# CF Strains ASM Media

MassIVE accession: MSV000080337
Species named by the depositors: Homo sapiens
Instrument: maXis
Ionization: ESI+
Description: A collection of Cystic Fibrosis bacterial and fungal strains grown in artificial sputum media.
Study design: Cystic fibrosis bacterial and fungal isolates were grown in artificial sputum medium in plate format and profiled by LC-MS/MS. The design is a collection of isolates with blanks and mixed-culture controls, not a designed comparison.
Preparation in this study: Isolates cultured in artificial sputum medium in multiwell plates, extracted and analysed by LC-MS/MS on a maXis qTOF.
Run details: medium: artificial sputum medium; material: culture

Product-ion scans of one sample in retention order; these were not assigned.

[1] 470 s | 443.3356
-----
443.3350[100.0%]
340.3227[29.1%]
226.1425[20.6%]
237.1114[17.2%]
283.2596[17.0%]
207.1876[11.4%]
181.1160[10.5%]
153.0928[9.9%]
299.1915[9.5%]
382.8349[9.5%]
123.1162[9.1%]
194.1166[9.1%]
149.0299[8.8%]
124.0820[8.7%]
102.0903[8.5%]
182.1341[8.0%]
300.3203[8.0%]
167.1069[7.7%]
262.1298[7.5%]
225.1433[7.4%]
253.2495[7.4%]
275.2637[7.4%]
103.0558[7.2%]
107.0861[7.2%]
207.1246[7.0%]
424.3084[7.0%]
239.1220[6.8%]
339.3836[6.8%]
-----

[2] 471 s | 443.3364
-----
443.3332[100.0%]
340.3216[21.8%]
181.1230[17.7%]
341.3337[15.5%]
226.1365[15.2%]
371.2748[12.5%]
265.2772[11.8%]
118.0847[11.5%]
163.1502[10.8%]
95.0837[10.0%]
209.1322[10.0%]
149.0615[9.8%]
243.1844[9.6%]
440.4099[9.6%]
162.1286[9.5%]
263.1092[9.5%]
360.2690[9.1%]
385.1996[9.0%]
107.0882[8.8%]
338.1873[8.8%]
155.1436[8.6%]
167.0401[8.4%]
440.2655[8.4%]
174.1433[8.3%]
202.1060[8.1%]
339.3886[7.9%]
288.3304[7.8%]
283.2610[7.6%]
-----

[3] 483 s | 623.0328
-----
623.0352[100.0%]
540.0070[97.0%]
477.9901[86.4%]
558.0182[62.9%]
413.9741[41.4%]
455.9898[34.4%]
377.2699[30.5%]
415.9670[27.5%]
264.2697[26.2%]
393.9739[24.8%]
439.4233[24.5%]
475.9991[24.2%]
249.1977[23.2%]
193.0755[22.2%]
578.4659[22.2%]
265.2762[21.2%]
338.9479[21.2%]
541.0168[21.2%]
268.2665[20.8%]
371.1635[20.8%]
456.9755[20.8%]
445.0498[20.5%]
333.9540[19.9%]
452.4315[19.9%]
541.3911[19.9%]
618.6656[19.5%]
301.1407[18.5%]
329.6799[18.5%]
-----

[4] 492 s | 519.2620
-----
519.2589[100.0%]
380.1482[10.4%]
404.3018[10.0%]
363.1679[9.4%]
221.1169[8.8%]
241.0810[7.7%]
364.1770[7.7%]
405.2296[7.7%]
185.0348[7.6%]
219.0232[7.6%]
124.0754[7.4%]
251.0494[7.3%]
312.2455[6.8%]
184.1058[6.7%]
191.0260[6.6%]
475.3396[6.6%]
330.2432[6.4%]
498.3828[6.4%]
167.1120[6.1%]
422.1288[6.1%]
136.0513[6.0%]
283.2626[5.8%]
397.0837[5.8%]
263.1962[5.6%]
394.2684[5.4%]
459.2688[5.3%]
199.1524[5.1%]
237.1128[5.0%]
-----

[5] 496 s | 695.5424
-----
365.2687[100.0%]
366.2718[27.3%]
353.2675[23.9%]
354.2702[6.5%]
-----

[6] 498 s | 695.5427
-----
365.2664[100.0%]
353.2665[26.5%]
366.2710[17.4%]
551.4972[13.3%]
552.5018[7.7%]
365.1927[7.3%]
367.2729[6.8%]
351.2901[6.5%]
363.2569[5.2%]
354.2708[5.1%]
692.5235[4.0%]
-----

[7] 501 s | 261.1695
-----
175.0642[100.0%]
146.0625[43.5%]
147.0679[37.8%]
188.0721[31.4%]
261.1695[28.1%]
176.0670[22.5%]
189.0794[14.5%]
177.0698[11.6%]
160.0772[8.0%]
105.0368[5.2%]
55.9836[4.8%]
130.9980[4.7%]
146.0983[4.6%]
104.0511[4.3%]
109.0887[4.2%]
54.0565[4.1%]
-----

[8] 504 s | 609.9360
-----
353.2674[100.0%]
186.1256[87.7%]
354.2725[65.2%]
157.1085[63.2%]
505.3352[53.9%]
177.1254[46.6%]
563.3865[45.6%]
215.1470[39.2%]
282.1425[39.2%]
277.2111[38.7%]
389.2554[37.3%]
311.1178[36.8%]
55.0549[36.3%]
171.1370[34.8%]
233.1970[33.8%]
101.0937[32.8%]
303.2209[32.8%]
302.2101[32.3%]
117.0970[31.9%]
277.1004[31.4%]
378.2010[31.4%]
607.3377[31.4%]
251.0903[30.9%]
168.1079[30.4%]
315.2770[29.9%]
334.2106[29.9%]
335.3490[29.9%]
477.3091[29.9%]
-----

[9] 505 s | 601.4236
-----
175.1360[100.0%]
233.1753[63.6%]
186.1198[40.3%]
448.2953[30.1%]
371.2206[26.4%]
349.2634[24.1%]
117.0908[23.9%]
389.2604[23.9%]
505.3365[23.2%]
115.0766[23.0%]
157.1243[21.4%]
205.1099[20.3%]
166.1268[18.0%]
447.2972[17.5%]
331.2132[17.3%]
108.0872[16.6%]
137.1107[16.6%]
157.1052[16.6%]
242.2936[16.6%]
130.0987[16.2%]
216.1439[16.2%]
299.2398[16.2%]
244.0750[15.9%]
545.3788[15.7%]
302.7057[15.0%]
252.1879[14.4%]
386.2243[14.4%]
311.1647[14.1%]
-----

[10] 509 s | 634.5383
-----
353.2682[100.0%]
304.2601[30.2%]
394.2290[18.3%]
355.2720[17.9%]
219.1792[15.2%]
282.2783[15.2%]
525.1281[15.0%]
228.0879[14.4%]
331.2375[13.4%]
286.9548[13.0%]
218.1181[11.9%]
576.3023[11.9%]
182.1153[11.5%]
446.3047[11.5%]
231.1181[11.3%]
334.2471[11.3%]
413.3266[11.3%]
534.5308[11.3%]
202.8584[11.1%]
341.3016[11.1%]
350.2765[11.1%]
494.3174[11.1%]
533.3549[11.1%]
120.0825[10.9%]
576.3644[10.9%]
389.2896[10.7%]
230.1550[10.5%]
305.2639[10.5%]
-----

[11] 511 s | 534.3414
-----
534.3427[100.0%]
422.2178[33.5%]
423.2292[12.2%]
222.1127[5.8%]
355.2011[4.2%]
493.7081[4.2%]
474.2616[4.1%]
307.1071[4.0%]
366.1590[4.0%]
478.2797[3.9%]
180.1118[3.7%]
249.1196[3.7%]
295.2029[3.6%]
221.0935[3.6%]
320.0925[3.4%]
323.1333[3.4%]
167.0531[3.3%]
350.1615[3.2%]
133.1066[3.1%]
223.0902[3.1%]
386.9145[3.1%]
158.1067[3.0%]
231.2180[3.0%]
232.0712[3.0%]
414.2229[3.0%]
478.3526[3.0%]
365.1568[3.0%]
424.1861[3.0%]
-----

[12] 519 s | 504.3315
-----
504.3306[100.0%]
208.1390[29.6%]
392.2061[27.8%]
393.2066[27.2%]
236.1298[18.9%]
179.0766[15.9%]
197.0832[14.7%]
181.1211[14.6%]
182.1260[10.1%]
444.3154[10.0%]
276.1312[9.9%]
122.0290[8.3%]
390.1861[8.2%]
206.1388[7.8%]
197.1154[7.0%]
353.2030[7.0%]
183.1361[6.8%]
151.0924[6.7%]
215.0813[6.7%]
214.1378[6.6%]
279.8038[6.5%]
152.1327[6.3%]
79.0611[6.0%]
151.0729[6.0%]
201.0251[6.0%]
214.0738[6.0%]
327.7374[6.0%]
95.0837[5.9%]
-----

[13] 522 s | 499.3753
-----
236.1309[100.0%]
254.1424[51.5%]
390.1875[44.1%]
190.1219[39.3%]
163.1138[36.8%]
208.1350[34.6%]
234.1142[31.5%]
156.0659[30.8%]
218.1199[29.7%]
328.2117[28.6%]
198.0777[26.0%]
189.0896[24.6%]
179.1071[22.6%]
255.1447[22.2%]
181.1219[21.7%]
292.1875[20.6%]
209.1349[20.0%]
252.1243[18.2%]
150.1311[17.3%]
272.1492[17.3%]
110.0667[16.6%]
442.2820[16.4%]
227.1041[16.0%]
263.9835[15.7%]
118.0673[14.9%]
123.0765[14.9%]
254.1698[14.9%]
162.1284[14.6%]
-----

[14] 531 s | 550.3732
-----
550.3739[100.0%]
378.2286[43.4%]
392.2455[37.3%]
434.2901[27.4%]
276.1597[25.9%]
355.0698[23.3%]
548.3491[20.9%]
277.1602[20.7%]
392.2970[20.0%]
299.0644[19.8%]
379.2387[19.0%]
336.1772[18.5%]
438.2471[18.5%]
235.1323[15.0%]
200.1184[14.6%]
223.0719[14.4%]
380.2331[14.4%]
217.1248[14.2%]
371.2437[14.2%]
238.2741[13.9%]
355.2791[13.9%]
173.0210[13.7%]
143.1079[13.5%]
149.1169[13.5%]
505.2667[13.5%]
258.1475[13.3%]
264.2724[13.3%]
321.1561[13.1%]
-----

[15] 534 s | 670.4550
-----
157.1022[100.0%]
186.1294[76.5%]
117.0935[67.3%]
361.2168[66.8%]
503.3466[50.5%]
300.1930[44.9%]
389.2612[42.4%]
264.2642[41.3%]
244.1703[39.3%]
435.2745[39.3%]
670.4579[39.3%]
621.4185[37.7%]
53.9996[35.7%]
540.2958[35.7%]
151.0753[35.2%]
309.2285[35.2%]
608.4316[35.2%]
293.2148[34.7%]
187.1228[33.7%]
574.4333[33.2%]
388.2439[31.6%]
607.4247[31.6%]
267.1194[31.1%]
336.8324[30.6%]
362.2207[30.6%]
341.0704[29.6%]
526.2493[29.6%]
315.2137[29.1%]
-----

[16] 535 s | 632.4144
-----
632.4120[100.0%]
572.3914[23.8%]
520.2872[16.3%]
460.2638[14.7%]
521.2904[14.0%]
506.3423[12.2%]
269.1038[12.1%]
348.1462[10.9%]
576.3870[10.9%]
402.2595[10.1%]
390.1516[8.8%]
630.4053[8.6%]
405.1654[7.8%]
461.2796[7.3%]
279.1589[7.3%]
573.3928[7.2%]
274.7788[7.0%]
523.2554[6.7%]
183.0580[6.5%]
283.2958[6.4%]
222.7840[6.3%]
629.4064[6.3%]
133.1178[6.1%]
335.2178[5.9%]
554.4330[5.9%]
157.0483[5.7%]
158.9975[5.7%]
159.0651[5.7%]
-----

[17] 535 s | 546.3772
-----
546.3766[100.0%]
434.2500[44.2%]
489.3162[17.0%]
322.1285[16.0%]
207.0679[12.4%]
543.3933[12.3%]
544.3843[10.5%]
225.0822[10.4%]
435.2554[9.5%]
437.2236[8.7%]
258.1489[8.5%]
276.1608[8.1%]
179.0730[7.5%]
378.2254[6.7%]
222.1110[6.4%]
167.0756[6.3%]
179.1082[5.6%]
227.0987[5.3%]
399.1340[5.3%]
184.0841[5.2%]
438.2152[5.2%]
107.0469[5.1%]
205.0897[5.0%]
332.1857[5.0%]
377.1940[5.0%]
440.4610[5.0%]
190.1257[4.9%]
192.1352[4.9%]
-----

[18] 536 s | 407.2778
-----
283.2648[100.0%]
194.1171[24.6%]
182.0841[23.4%]
135.9676[21.3%]
373.1916[20.1%]
143.0911[19.8%]
148.1105[18.6%]
184.0730[18.6%]
350.2497[17.8%]
296.3336[17.5%]
157.0133[16.9%]
166.0905[16.9%]
224.1061[16.6%]
316.2727[16.3%]
149.1097[16.0%]
109.0657[15.4%]
133.0925[15.4%]
94.0262[15.1%]
125.0002[15.1%]
145.8772[15.1%]
190.9982[15.1%]
284.2680[15.1%]
179.1814[14.8%]
121.0623[13.9%]
176.1068[13.6%]
189.0881[13.3%]
276.7195[13.3%]
317.2952[13.3%]
-----

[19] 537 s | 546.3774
-----
546.3762[100.0%]
434.2517[21.5%]
489.3293[20.6%]
322.1291[19.1%]
225.0777[14.1%]
179.0728[13.4%]
276.1523[12.2%]
207.0678[11.8%]
258.1546[11.7%]
323.1299[11.5%]
544.3842[11.0%]
435.2560[10.9%]
153.9941[9.8%]
378.2237[9.0%]
432.2369[8.8%]
437.2233[8.6%]
395.0693[8.2%]
322.1621[7.9%]
240.1773[7.5%]
123.0432[7.2%]
165.0561[7.1%]
258.1186[7.0%]
235.1300[6.9%]
304.1731[6.9%]
150.0920[6.8%]
311.2831[6.8%]
494.0114[6.8%]
237.0603[6.7%]
-----

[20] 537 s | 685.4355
-----
685.4351[100.0%]
607.4301[14.1%]
184.0741[10.2%]
301.2101[8.7%]
608.4385[8.3%]
253.0878[8.2%]
399.0740[8.2%]
280.2690[7.7%]
260.1687[7.6%]
339.1523[7.3%]
356.2911[7.3%]
396.1923[7.3%]
608.3956[7.1%]
264.1608[7.0%]
113.0999[6.9%]
397.1820[6.9%]
498.1289[6.9%]
277.1032[6.8%]
285.1421[6.7%]
125.1313[6.6%]
282.2827[6.6%]
291.1721[6.6%]
629.4102[6.6%]
154.0878[6.5%]
288.1981[6.5%]
277.1609[6.4%]
452.2701[6.4%]
177.1542[6.2%]
-----

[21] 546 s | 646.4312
-----
646.4268[100.0%]
264.2712[50.8%]
644.5919[26.6%]
265.1091[20.6%]
644.4084[19.2%]
535.3138[17.8%]
344.2750[12.6%]
432.2382[12.4%]
263.0988[12.1%]
472.2570[12.1%]
589.3691[11.5%]
279.0858[11.3%]
288.1882[10.4%]
456.2698[10.4%]
128.1041[10.3%]
257.2700[10.3%]
266.1433[10.1%]
347.1949[10.0%]
545.4639[10.0%]
215.1073[9.7%]
281.0952[9.7%]
282.2791[9.7%]
586.4057[9.4%]
269.1306[9.2%]
517.2990[9.2%]
643.4884[8.9%]
321.7655[8.8%]
376.2588[8.8%]
-----

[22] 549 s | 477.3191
-----
477.3206[100.0%]
291.0760[97.9%]
403.2049[84.0%]
365.1923[73.1%]
347.1367[54.3%]
404.2090[49.8%]
348.1491[48.6%]
292.0816[40.7%]
253.0723[40.0%]
405.2094[25.0%]
366.1906[22.9%]
275.0780[21.4%]
349.1475[19.8%]
111.1454[18.1%]
265.0407[16.9%]
93.0727[16.7%]
147.1163[16.2%]
475.3240[16.0%]
321.2097[15.5%]
321.1740[15.2%]
143.0876[14.8%]
157.0633[14.8%]
325.2481[14.8%]
245.2314[14.5%]
362.1729[14.3%]
251.1123[14.1%]
121.1041[13.8%]
251.0427[13.3%]
-----

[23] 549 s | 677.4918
-----
663.4540[100.0%]
117.0931[68.1%]
175.1333[56.5%]
551.3295[36.0%]
137.1061[35.4%]
664.4595[34.7%]
157.1275[30.1%]
607.3963[29.0%]
233.1856[27.7%]
115.0789[26.8%]
118.0926[23.5%]
621.4504[21.8%]
506.3219[18.5%]
677.4888[17.8%]
108.0923[17.1%]
199.9104[16.9%]
140.0662[16.7%]
244.2269[16.7%]
166.1300[15.6%]
99.0838[15.2%]
187.1499[15.2%]
195.1471[14.9%]
204.1650[14.9%]
383.3172[14.9%]
159.1391[14.7%]
82.9450[14.5%]
262.1908[14.3%]
321.2358[14.3%]
-----

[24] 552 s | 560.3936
-----
560.3924[100.0%]
448.2733[46.2%]
239.0928[32.4%]
451.2296[27.6%]
319.1398[24.1%]
339.1111[21.2%]
385.2347[19.5%]
558.4474[17.5%]
121.0998[16.4%]
449.2211[16.2%]
181.0439[15.8%]
195.1111[15.5%]
198.0823[14.9%]
219.1527[14.2%]
259.2061[14.0%]
255.9679[13.8%]
112.9467[13.3%]
179.0741[13.3%]
336.1416[13.3%]
450.2747[13.3%]
337.0805[13.1%]
558.3723[13.1%]
165.0933[12.9%]
381.3003[12.5%]
193.0954[12.3%]
449.2895[12.3%]
223.0603[12.0%]
292.1606[12.0%]
-----

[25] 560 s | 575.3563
-----
575.3575[100.0%]
572.3937[54.5%]
460.2669[46.7%]
463.2343[34.6%]
573.4158[32.5%]
296.2799[25.0%]
461.2896[23.5%]
465.2360[20.8%]
215.1167[19.9%]
272.1662[19.9%]
531.3431[19.9%]
221.8895[19.3%]
573.6150[19.3%]
334.3312[19.0%]
442.2788[19.0%]
464.2350[18.7%]
517.3547[18.7%]
386.2347[18.4%]
245.2102[18.1%]
253.1013[18.1%]
351.3434[18.1%]
269.1053[17.8%]
287.1641[17.8%]
350.1642[17.8%]
83.0484[16.9%]
115.0779[16.9%]
143.0893[16.9%]
209.1124[16.6%]
-----

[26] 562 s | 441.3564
-----
441.3571[100.0%]
120.0805[14.1%]
439.3139[13.5%]
144.0133[11.6%]
220.1783[10.4%]
135.0494[9.6%]
202.1147[9.6%]
123.1142[9.1%]
216.1324[9.1%]
328.1892[9.1%]
439.3721[9.1%]
191.0482[8.8%]
326.3062[8.7%]
98.9883[8.5%]
167.0325[8.5%]
188.0487[8.2%]
111.0492[7.7%]
372.3024[7.7%]
115.1034[7.6%]
198.1496[7.6%]
211.1755[7.3%]
137.0666[7.0%]
149.1296[7.0%]
183.0637[7.0%]
257.2515[6.8%]
341.1919[6.8%]
83.9493[6.6%]
279.0798[6.6%]
-----

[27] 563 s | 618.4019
-----
540.0097[100.0%]
264.2697[83.6%]
618.3997[81.3%]
557.3934[79.0%]
295.1403[67.2%]
558.0085[67.2%]
237.1136[58.5%]
294.1356[57.9%]
151.0754[55.0%]
401.2747[55.0%]
445.2724[53.2%]
282.2770[52.1%]
199.1553[45.6%]
365.1953[42.1%]
165.1138[40.4%]
170.0882[40.4%]
211.1010[40.4%]
266.1620[39.8%]
276.1209[39.8%]
285.1999[39.8%]
207.1105[38.6%]
117.0867[38.0%]
413.9846[38.0%]
269.1996[37.4%]
217.0977[36.3%]
453.9765[36.3%]
558.3962[36.3%]
331.9583[35.7%]
-----

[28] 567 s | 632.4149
-----
632.4149[100.0%]
572.3888[33.6%]
293.1745[27.9%]
266.1386[19.8%]
308.1506[15.1%]
460.2672[13.6%]
630.3947[13.4%]
520.2854[12.7%]
251.0941[12.0%]
264.2730[10.2%]
573.3972[9.8%]
261.1718[9.7%]
574.3948[9.4%]
87.0456[9.4%]
169.0453[8.4%]
211.1019[8.0%]
516.3359[8.0%]
244.1288[7.8%]
433.2604[7.8%]
518.2780[7.5%]
216.1379[7.1%]
576.3677[7.1%]
458.2728[7.0%]
514.3039[7.0%]
570.3872[7.0%]
461.2714[6.8%]
305.1718[6.7%]
272.1283[6.7%]
-----

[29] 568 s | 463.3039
-----
463.3002[100.0%]
351.1773[36.8%]
157.0519[15.9%]
202.1145[15.7%]
274.9802[12.9%]
324.1236[12.9%]
173.0145[12.6%]
214.9881[12.4%]
239.0452[12.4%]
407.1808[12.2%]
460.4241[12.2%]
110.0563[11.8%]
157.0759[11.8%]
220.0571[11.8%]
239.0759[11.5%]
361.2922[11.5%]
351.6879[11.3%]
357.3545[11.3%]
141.0514[11.1%]
311.8171[11.1%]
448.3480[11.1%]
136.0838[10.9%]
373.3575[10.9%]
165.0524[10.7%]
461.3012[10.7%]
142.0589[9.6%]
109.1032[9.4%]
353.1930[9.1%]
-----

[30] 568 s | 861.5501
-----
471.2393[100.0%]
415.1765[93.9%]
527.3004[71.7%]
581.2385[40.4%]
637.3030[29.0%]
528.3079[27.8%]
582.2388[23.7%]
472.2423[22.7%]
416.1777[21.1%]
563.2228[20.7%]
619.2930[19.7%]
184.0746[19.3%]
529.3099[17.8%]
676.3608[17.6%]
564.2220[14.5%]
675.3553[13.6%]
417.1834[13.3%]
638.2961[13.3%]
583.3557[12.4%]
603.5334[12.2%]
731.4124[11.0%]
473.2507[10.5%]
859.5622[10.5%]
489.2435[10.0%]
471.3160[9.6%]
583.2455[9.3%]
264.7271[9.1%]
305.1799[8.8%]
-----

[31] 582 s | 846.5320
-----
846.5345[100.0%]
184.0768[32.9%]
844.5272[26.1%]
185.0794[14.9%]
253.1483[13.1%]
406.1873[11.8%]
117.0888[11.4%]
844.6689[11.4%]
265.1185[11.2%]
313.1348[11.1%]
186.0855[10.4%]
173.1244[10.3%]
331.3315[10.3%]
661.6134[10.3%]
662.6125[10.3%]
177.0990[10.0%]
316.9595[9.6%]
328.2198[9.6%]
187.1228[9.3%]
224.0470[9.3%]
310.1415[9.3%]
312.1823[9.3%]
843.6254[9.3%]
325.2017[9.2%]
331.2121[9.2%]
340.2118[9.2%]
496.5340[9.2%]
675.4055[9.2%]
-----

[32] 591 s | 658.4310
-----
658.4262[100.0%]
599.4349[30.6%]
655.4624[29.9%]
293.1588[28.4%]
276.1607[20.9%]
246.1530[20.4%]
465.3234[19.4%]
598.4020[19.4%]
656.4745[18.4%]
292.1579[17.3%]
547.3383[16.5%]
274.1436[16.2%]
656.4213[15.1%]
313.2851[15.0%]
247.1297[14.8%]
203.1644[13.6%]
275.1493[13.6%]
548.3375[13.3%]
486.2862[12.4%]
538.3867[12.4%]
640.4786[12.4%]
201.0843[11.7%]
269.1812[11.7%]
311.1751[11.7%]
139.1268[11.4%]
577.4551[11.4%]
229.1459[11.2%]
285.0924[11.2%]
-----

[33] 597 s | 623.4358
-----
264.2698[100.0%]
540.0031[78.5%]
278.1387[70.6%]
398.1844[37.9%]
235.1296[36.8%]
450.2911[34.4%]
510.3086[33.4%]
282.2844[32.0%]
477.9887[28.1%]
265.2698[27.4%]
288.1938[26.2%]
558.0217[23.6%]
623.4391[22.7%]
621.4647[21.4%]
620.4217[21.0%]
511.3132[19.1%]
204.9790[18.6%]
351.9680[16.9%]
413.9735[16.2%]
296.1617[15.8%]
281.1354[15.7%]
208.9684[15.0%]
390.2762[14.6%]
135.1162[14.5%]
338.1605[14.3%]
286.1821[14.1%]
411.9884[13.9%]
621.5420[13.8%]
-----

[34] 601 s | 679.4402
-----
679.4393[100.0%]
677.4225[42.5%]
239.0930[19.4%]
477.3196[17.0%]
237.0761[12.5%]
193.0856[12.3%]
567.3169[10.5%]
619.4127[9.9%]
465.3286[9.7%]
320.1484[9.1%]
269.1500[8.4%]
238.0783[8.1%]
195.1026[8.0%]
565.3116[7.1%]
283.1192[6.8%]
507.2938[6.8%]
578.5242[6.8%]
339.3389[6.7%]
362.1569[6.7%]
568.3231[6.7%]
637.4851[6.4%]
381.2791[6.3%]
200.1646[6.0%]
478.3210[6.0%]
117.1083[5.9%]
423.2827[5.9%]
211.0911[5.8%]
269.1867[5.8%]
-----

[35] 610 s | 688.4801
-----
688.4772[100.0%]
686.4569[20.8%]
576.3501[12.6%]
632.4574[10.7%]
233.0821[9.2%]
550.5042[9.0%]
549.4891[7.7%]
577.3506[6.9%]
234.1541[6.8%]
251.0961[6.5%]
225.1141[6.3%]
184.0742[6.0%]
333.1578[6.0%]
550.4755[5.9%]
516.3268[5.9%]
325.1676[5.7%]
685.4193[5.4%]
175.1443[5.2%]
290.1402[5.2%]
269.1049[4.9%]
519.2955[4.6%]
308.1584[4.5%]
352.1703[4.5%]
420.2931[4.5%]
233.8277[4.4%]
263.8611[4.4%]
610.4771[4.4%]
181.0840[4.3%]
-----

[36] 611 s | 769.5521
-----
334.1674[100.0%]
408.2365[74.2%]
352.1765[67.0%]
184.0715[35.2%]
332.1490[32.3%]
767.5096[28.3%]
306.1734[27.7%]
353.1786[23.1%]
288.1572[21.7%]
477.3169[18.3%]
712.4766[17.2%]
714.4926[17.2%]
316.1548[16.2%]
335.1674[16.2%]
767.5252[14.6%]
381.3293[13.4%]
409.2373[13.1%]
627.5342[13.0%]
465.2953[12.7%]
766.4877[12.7%]
242.1501[12.3%]
390.2205[12.3%]
304.1582[12.1%]
260.1642[12.0%]
416.2155[11.1%]
86.1011[10.8%]
710.5255[10.6%]
362.1882[10.4%]
-----

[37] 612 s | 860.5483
-----
860.5457[100.0%]
856.5778[11.0%]
858.5280[9.6%]
857.5695[7.6%]
800.5207[7.3%]
283.0169[7.2%]
360.1795[6.9%]
575.3960[6.9%]
471.2356[6.8%]
801.5322[6.7%]
434.2411[6.4%]
379.2021[6.3%]
603.5582[5.4%]
676.6312[5.2%]
305.9820[5.1%]
420.1922[5.0%]
426.2557[4.6%]
321.1329[4.5%]
346.7621[4.4%]
804.5208[4.4%]
239.1620[4.4%]
599.4991[4.4%]
856.4849[4.4%]
378.2068[4.3%]
285.0386[4.2%]
314.1682[4.2%]
472.2464[4.2%]
576.4980[4.2%]
-----

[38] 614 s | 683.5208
-----
308.1509[100.0%]
262.1451[32.4%]
309.1555[28.7%]
251.0927[24.9%]
306.1373[22.7%]
290.1418[15.8%]
288.1238[13.3%]
244.1358[13.0%]
280.1589[12.8%]
574.3387[11.0%]
216.1397[9.7%]
626.4437[8.6%]
269.1013[8.5%]
383.2178[8.4%]
575.3371[8.3%]
365.2146[7.9%]
628.4539[7.8%]
260.1290[7.6%]
325.1434[7.4%]
278.1371[7.3%]
291.1385[7.3%]
324.1451[6.9%]
364.2150[6.9%]
382.2198[6.8%]
519.3631[6.6%]
307.1410[6.5%]
203.1262[6.1%]
681.4839[6.1%]
-----

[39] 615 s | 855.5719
-----
855.5711[100.0%]
433.2368[14.6%]
387.2263[14.4%]
479.3196[13.1%]
378.2062[11.6%]
416.2274[10.9%]
516.3326[10.7%]
369.2213[10.5%]
688.4680[10.5%]
305.9792[10.1%]
370.2354[9.6%]
388.2598[9.3%]
421.2526[9.3%]
691.4388[9.3%]
417.2264[8.9%]
689.4560[8.5%]
118.0933[8.4%]
175.1313[8.0%]
332.1918[7.9%]
360.1890[7.6%]
259.1584[7.5%]
422.2560[7.5%]
305.1630[7.4%]
304.9963[7.3%]
379.1866[7.2%]
181.1672[7.1%]
477.3181[7.1%]
683.4255[7.1%]
-----

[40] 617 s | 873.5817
-----
873.5775[100.0%]
813.5530[31.1%]
814.5599[22.0%]
288.1917[18.1%]
703.5746[17.1%]
791.5845[14.6%]
197.1879[14.2%]
536.5363[13.2%]
352.2845[12.5%]
616.4921[12.5%]
815.5440[12.5%]
185.0808[12.1%]
293.0650[12.1%]
329.1207[11.7%]
507.3156[11.5%]
651.4952[11.5%]
710.2286[11.5%]
792.5778[11.5%]
870.6074[11.5%]
260.1606[11.3%]
549.4038[11.1%]
793.5893[11.1%]
184.0746[10.7%]
409.1486[10.7%]
829.7925[10.7%]
195.1444[10.5%]
273.1110[10.5%]
483.2338[10.5%]
-----

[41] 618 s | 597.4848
-----
264.1248[100.0%]
488.2983[43.2%]
262.1092[29.7%]
192.1375[26.1%]
225.0774[15.8%]
218.1170[14.1%]
332.1875[12.4%]
236.1308[10.2%]
376.1763[10.2%]
282.1373[9.8%]
202.0672[8.8%]
221.1025[8.4%]
165.1266[6.9%]
156.0680[6.8%]
377.1768[6.8%]
262.1454[6.7%]
220.0981[6.6%]
206.1248[6.5%]
216.1072[6.0%]
280.1188[5.9%]
226.0760[5.8%]
263.1099[5.8%]
338.1973[5.8%]
190.1225[5.5%]
193.0896[5.0%]
489.3071[5.0%]
163.1142[4.9%]
490.3175[4.9%]
-----

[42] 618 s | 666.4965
-----
308.1495[100.0%]
262.1442[37.1%]
286.1803[37.1%]
309.1566[26.6%]
290.1368[26.4%]
264.2687[26.3%]
228.0853[23.2%]
551.3347[22.5%]
524.4733[22.3%]
610.4695[21.2%]
664.4330[20.3%]
244.1323[20.0%]
246.1581[19.3%]
210.0779[19.1%]
216.1401[18.7%]
282.2802[18.7%]
664.4766[18.5%]
250.1514[18.2%]
185.0864[17.6%]
666.4982[17.4%]
306.1313[17.3%]
609.3835[14.7%]
251.0928[14.6%]
281.1591[14.6%]
607.3948[14.6%]
340.2168[14.2%]
215.1861[13.5%]
264.0485[13.5%]
-----

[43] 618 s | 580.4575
-----
264.1238[100.0%]
192.1392[37.0%]
190.1240[33.7%]
218.1188[28.7%]
225.0807[28.7%]
262.1090[24.0%]
207.0669[23.0%]
163.1144[21.3%]
236.1273[20.2%]
265.1260[18.5%]
165.1270[15.1%]
177.1124[13.9%]
220.0959[13.7%]
216.1022[13.4%]
150.0925[11.8%]
208.1371[11.8%]
221.0981[11.6%]
280.1144[11.6%]
546.5240[11.2%]
397.3179[10.7%]
191.1264[10.4%]
190.0934[10.3%]
263.1180[10.3%]
181.1270[10.2%]
194.1046[10.2%]
151.0950[10.0%]
191.1101[10.0%]
409.1329[10.0%]
-----

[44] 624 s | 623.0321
-----
264.2706[100.0%]
623.0323[80.7%]
540.0064[65.1%]
477.9855[43.8%]
455.9888[28.4%]
393.9662[27.1%]
395.9730[26.8%]
558.0143[26.6%]
620.3719[26.6%]
620.4479[25.0%]
289.9461[24.8%]
619.4377[23.6%]
282.2810[21.1%]
292.1883[20.0%]
331.9565[19.7%]
354.9412[19.7%]
621.4597[19.7%]
189.0612[18.8%]
262.1111[18.6%]
621.3607[18.3%]
619.3683[16.7%]
464.3353[16.3%]
245.9481[16.1%]
415.9709[16.1%]
621.5319[16.1%]
311.9400[15.4%]
414.9511[15.4%]
504.4856[15.1%]
-----

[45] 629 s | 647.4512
-----
264.2688[100.0%]
647.4533[70.1%]
262.2544[44.1%]
263.2576[24.0%]
282.2815[17.1%]
535.3279[14.9%]
252.2673[13.8%]
632.6375[13.6%]
623.4410[12.5%]
588.4272[12.3%]
205.2122[12.2%]
350.2763[11.9%]
280.2654[11.2%]
265.2731[11.1%]
588.5568[11.1%]
121.0560[10.6%]
609.2902[10.6%]
535.6249[10.4%]
548.4177[10.3%]
286.1874[10.1%]
95.0856[10.0%]
561.8627[10.0%]
228.1448[9.8%]
258.1573[9.8%]
346.2728[9.8%]
587.5502[9.8%]
132.1061[9.5%]
281.2721[9.5%]
-----

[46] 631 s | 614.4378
-----
614.4388[100.0%]
503.3249[30.1%]
221.0813[23.6%]
504.3199[19.0%]
502.3160[17.0%]
276.2339[15.0%]
181.0521[14.8%]
222.0855[14.4%]
253.1066[14.4%]
169.0938[14.2%]
277.1498[14.2%]
213.1148[13.8%]
117.0951[13.6%]
221.0407[13.6%]
282.3297[12.8%]
502.3886[12.8%]
203.0691[12.6%]
251.0806[12.6%]
87.0499[12.4%]
134.1127[12.4%]
223.0689[12.4%]
155.0667[11.8%]
219.1701[11.8%]
241.1147[11.8%]
305.2560[11.8%]
338.3294[11.8%]
324.2806[11.6%]
369.3196[11.6%]
-----

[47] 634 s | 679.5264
-----
391.2629[100.0%]
677.4124[76.9%]
393.2654[39.5%]
377.2978[36.8%]
424.3041[36.8%]
521.3974[36.3%]
406.2919[34.8%]
264.2735[33.9%]
465.3314[33.0%]
409.2700[31.0%]
679.5338[28.7%]
282.2877[28.4%]
363.2678[26.6%]
676.5798[24.9%]
622.4054[24.3%]
350.3030[23.7%]
595.4779[23.7%]
621.4013[23.4%]
522.4045[22.5%]
676.4337[22.5%]
483.3332[22.2%]
552.3204[22.2%]
452.4154[21.9%]
504.3390[21.1%]
219.1354[20.8%]
279.1324[20.5%]
388.2806[20.5%]
172.1165[19.9%]
-----

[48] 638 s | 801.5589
-----
801.5571[100.0%]
741.5383[24.4%]
87.0457[24.3%]
184.0746[18.4%]
659.5806[13.3%]
720.5751[13.3%]
311.1122[12.0%]
190.0491[11.3%]
305.1575[11.3%]
739.5541[11.0%]
742.5317[11.0%]
101.0957[10.9%]
316.1996[10.9%]
294.1004[10.5%]
384.2520[10.4%]
100.9838[10.2%]
253.1515[10.2%]
350.2503[10.2%]
367.1845[10.2%]
203.1322[10.1%]
293.1073[10.1%]
335.2361[10.1%]
404.1659[10.1%]
417.2339[10.1%]
85.0658[9.9%]
421.2144[9.9%]
237.1095[9.7%]
461.1238[9.7%]
-----

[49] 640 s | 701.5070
-----
184.0751[100.0%]
701.5057[17.0%]
605.5574[11.7%]
606.5594[8.0%]
124.9999[6.8%]
520.5014[5.6%]
129.8358[5.2%]
88.0526[5.1%]
185.0771[5.1%]
183.9792[4.8%]
245.2752[4.7%]
281.7325[4.7%]
423.2610[4.5%]
304.1738[4.4%]
340.2962[4.4%]
400.2353[4.2%]
87.0964[4.1%]
97.1006[4.1%]
440.3448[4.0%]
671.3745[4.0%]
-----

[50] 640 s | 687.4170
-----
687.4134[100.0%]
549.4929[47.4%]
685.4224[32.0%]
108.0882[19.9%]
512.3545[18.2%]
683.4357[18.0%]
81.0693[17.8%]
279.1693[17.3%]
549.5641[16.6%]
150.0704[16.4%]
550.4896[16.4%]
157.1246[15.6%]
135.0446[15.4%]
133.0849[15.2%]
267.0804[15.0%]
377.4633[14.7%]
382.2247[14.7%]
465.1324[14.3%]
336.2198[14.0%]
354.1676[14.0%]
158.1191[13.8%]
228.0880[13.8%]
336.2854[13.8%]
436.2705[13.8%]
347.2103[13.5%]
381.0170[13.5%]
587.5087[13.5%]
221.0786[13.3%]
-----

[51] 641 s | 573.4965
-----
573.4935[100.0%]
571.6080[20.0%]
570.5874[19.8%]
570.4382[16.8%]
332.2440[15.2%]
123.0479[14.9%]
522.4122[14.9%]
184.1329[14.7%]
174.1197[13.8%]
295.1754[13.8%]
303.2003[13.6%]
442.6922[13.3%]
531.4240[13.1%]
107.0656[12.6%]
448.1966[12.4%]
151.1120[12.2%]
183.0824[12.2%]
331.2050[12.0%]
571.3217[12.0%]
229.1399[11.7%]
323.2939[11.7%]
336.3182[11.7%]
515.1815[11.7%]
570.7089[11.3%]
181.0840[11.0%]
167.1095[10.6%]
533.4319[10.3%]
292.1844[10.1%]
-----
